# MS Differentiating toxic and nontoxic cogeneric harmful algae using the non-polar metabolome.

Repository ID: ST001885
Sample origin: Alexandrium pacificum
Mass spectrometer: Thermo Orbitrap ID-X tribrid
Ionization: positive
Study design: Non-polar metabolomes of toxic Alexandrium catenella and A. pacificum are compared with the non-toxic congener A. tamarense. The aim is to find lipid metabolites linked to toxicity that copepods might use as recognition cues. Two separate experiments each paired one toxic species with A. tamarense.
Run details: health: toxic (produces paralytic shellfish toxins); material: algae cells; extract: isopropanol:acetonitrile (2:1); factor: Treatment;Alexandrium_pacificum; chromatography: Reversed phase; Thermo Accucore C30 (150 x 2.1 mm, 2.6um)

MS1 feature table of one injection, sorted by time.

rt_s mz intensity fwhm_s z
145 730.568 4.9e5 3 1
145 379.263 4.6e5 4 -
145 362.303 4.6e5 4 -
145 583.415 4.5e5 4 1
145 437.287 4.3e5 3 -
145 774.594 4.2e5 4 -
145 173.449 3.9e5 8 -
146 250.178 5.4e5 4 -
146 417.334 4.3e5 4 -
146 266.173 4.1e5 4 -
146 572.395 3.8e5 2 1
147 228.196 1.8e6 4 1
147 717.545 1.7e6 2 1
147 735.555 1.3e6 2 -
147 740.552 1.2e6 4 1
147 338.342 1.2e6 11 -
147 582.458 1.0e6 3 1
147 384.347 9.7e5 12 1
147 732.616 9.4e5 3 1
147 778.502 9.2e5 3 1
147 503.407 9.1e5 4 1
147 628.195 9.0e5 3 1
147 686.541 8.0e5 3 1
147 730.600 6.8e5 3 1
147 654.436 6.4e5 4 1
147 659.392 6.4e5 3 1
147 716.548 6.0e5 2 -
147 395.352 5.9e5 4 -
147 739.526 5.8e5 4 -
147 244.191 5.1e5 4 -
147 715.608 4.8e5 3 -
147 226.180 4.7e5 5 -
147 425.363 4.4e5 10 -
147 669.434 4.1e5 3 -
147 347.316 3.8e5 2 -
147 812.588 3.7e5 5 -
147 937.557 2.2e6 4 1
147 932.601 2.0e6 2 1
147 498.452 1.1e6 5 1
147 712.589 8.8e5 3 1
147 919.612 8.6e5 8 1
147 798.573 6.3e5 3 1
147 456.405 5.4e5 4 -
147 578.409 5.3e5 7 -
147 482.457 5.2e5 8 -
147 902.614 4.2e5 7 -
147 364.342 3.7e5 3 -
148 642.515 9.5e5 3 1
148 818.578 9.3e5 5 1
148 960.633 8.3e5 3 1
148 538.431 6.7e5 3 -
148 583.364 6.6e5 8 1
148 702.494 4.2e5 5 -
148 526.483 1.2e6 9 1
148 719.450 1.2e6 3 1
148 429.405 6.1e5 8 1
148 714.494 5.9e5 3 1
148 609.477 4.0e5 3 -
149 704.510 2.6e6 3 1
149 676.478 1.9e6 4 1
149 681.434 1.8e6 3 1
149 696.526 1.6e6 4 1
149 598.489 1.1e6 3 1
149 742.525 1.0e6 3 1
149 512.467 8.1e5 9 1
149 568.530 6.5e5 8 1
149 494.405 5.0e5 3 -
149 552.499 4.4e5 9 1
149 471.452 4.0e5 8 1
149 746.557 2.0e6 3 1
149 409.452 1.5e6 3 1
149 904.593 1.4e6 6 1
149 760.572 1.3e6 3 1
149 902.395 8.2e5 3 1
149 883.569 7.3e5 3 1
149 554.514 6.0e5 7 1
149 484.436 5.8e5 9 -
149 930.426 5.1e5 3 1
149 972.473 5.1e5 3 1
149 564.447 5.0e5 4 1
149 656.452 4.9e5 6 -
149 664.478 4.6e5 3 1
149 906.645 4.6e5 3 1
149 986.488 4.4e5 2 1
150 554.463 1.4e6 3 1
150 713.462 1.0e6 3 1
150 764.486 9.0e5 3 1
150 728.510 8.2e5 6 1
150 804.562 6.9e5 7 1
150 661.408 4.3e5 4 -
150 700.478 7.0e5 3 1
150 496.472 6.9e5 9 1
150 770.557 6.0e5 3 1
150 705.434 5.9e5 3 1
151 652.500 1.5e6 4 1
151 432.388 1.0e6 8 -
151 404.373 5.8e5 3 -
151 409.329 1.6e6 3 1
151 473.431 1.4e6 8 1
151 510.436 1.1e6 3 1
151 487.447 6.8e5 7 1
151 405.213 5.4e5 16 1
151 624.556 5.3e5 9 -
151 596.525 4.7e5 10 1
151 317.248 4.3e5 3 -
152 606.440 4.7e5 8 -
153 500.373 1.2e6 3 1
153 466.410 1.1e6 3 1
153 671.513 6.9e5 4 1
153 566.514 4.1e5 12 -
153 962.648 1.0e6 3 1
154 608.473 9.2e5 4 1
154 422.384 7.1e5 3 1
154 730.525 6.4e5 3 1
154 772.572 5.5e5 4 1
154 707.450 4.3e5 4 1
154 312.326 4.3e5 5 1
154 786.588 3.9e5 4 1
155 702.494 5.2e5 4 1
155 583.415 4.3e5 7 1
156 395.388 1.7e6 6 1
156 951.508 1.3e6 3 1
156 440.446 8.7e5 3 1
156 776.461 6.6e5 3 1
156 412.415 6.4e5 7 -
156 564.447 9.7e5 3 1
156 546.436 9.0e5 5 1
156 378.358 5.0e5 3 -
156 799.729 4.7e5 3 1
156 706.525 4.5e5 4 1
156 293.248 4.4e5 3 1
156 361.331 3.8e5 3 -
157 769.507 1.1e6 3 1
157 678.494 9.1e5 4 1
157 437.345 9.0e5 7 1
157 749.797 6.2e5 3 1
157 725.521 5.5e5 4 2
157 748.572 4.1e5 3 1
158 414.442 9.7e5 4 1
158 767.509 9.4e5 3 1
158 510.488 7.0e5 12 1
158 843.558 1.9e6 3 1
158 683.449 1.6e6 3 1
158 992.682 1.5e6 3 1
158 1044.026 7.9e5 2 -
158 552.535 6.8e5 3 1
158 776.438 6.7e5 3 -
158 399.406 6.3e5 3 -
158 386.411 5.8e5 3 1
158 681.495 5.3e5 4 2
158 566.551 5.2e5 3 -
159 385.390 2.4e6 3 1
159 455.334 1.7e6 3 1
159 465.430 9.7e5 4 1
159 482.457 8.0e5 5 1
159 936.568 7.1e5 3 1
159 409.368 5.9e5 3 -
159 745.502 5.7e5 3 1
159 417.370 5.5e5 4 1
159 744.541 5.4e5 3 1
159 659.482 4.9e5 3 2
159 663.423 4.7e5 4 1
159 439.462 4.7e5 3 1
159 406.329 4.5e5 4 -
159 284.295 4.2e5 3 -
159 431.350 4.2e5 3 -
159 529.350 4.0e5 3 -
159 343.263 1.6e6 4 1
159 342.350 1.4e6 4 1
159 657.497 1.3e6 4 1
159 665.439 1.1e6 8 1
159 789.635 9.5e5 4 1
159 517.423 8.8e5 4 -
159 461.360 7.9e5 3 -
159 279.159 7.7e5 11 1
159 848.513 7.6e5 3 1
159 645.470 7.3e5 4 1
159 702.214 6.9e5 3 -
159 360.290 6.7e5 3 -
159 711.661 5.4e5 3 1
159 806.533 5.2e5 3 1
159 408.308 5.1e5 3 -
159 826.604 5.1e5 3 1
159 173.448 4.8e5 4 -
159 439.378 4.8e5 4 -
159 805.776 4.6e5 4 -
159 681.413 3.9e5 3 -
160 621.520 1.3e6 3 1
160 704.510 8.8e5 4 1
160 755.521 8.7e5 3 1
160 990.703 8.1e5 3 1
160 1051.829 8.1e5 2 1
160 754.526 7.2e5 3 1
160 759.481 5.6e5 4 1
160 1885.061 4.4e5 2 1
160 495.441 4.3e5 4 -
160 778.477 2.7e6 3 1
160 1879.102 1.1e6 3 1
160 709.465 8.2e5 3 1
160 520.421 6.5e5 3 -
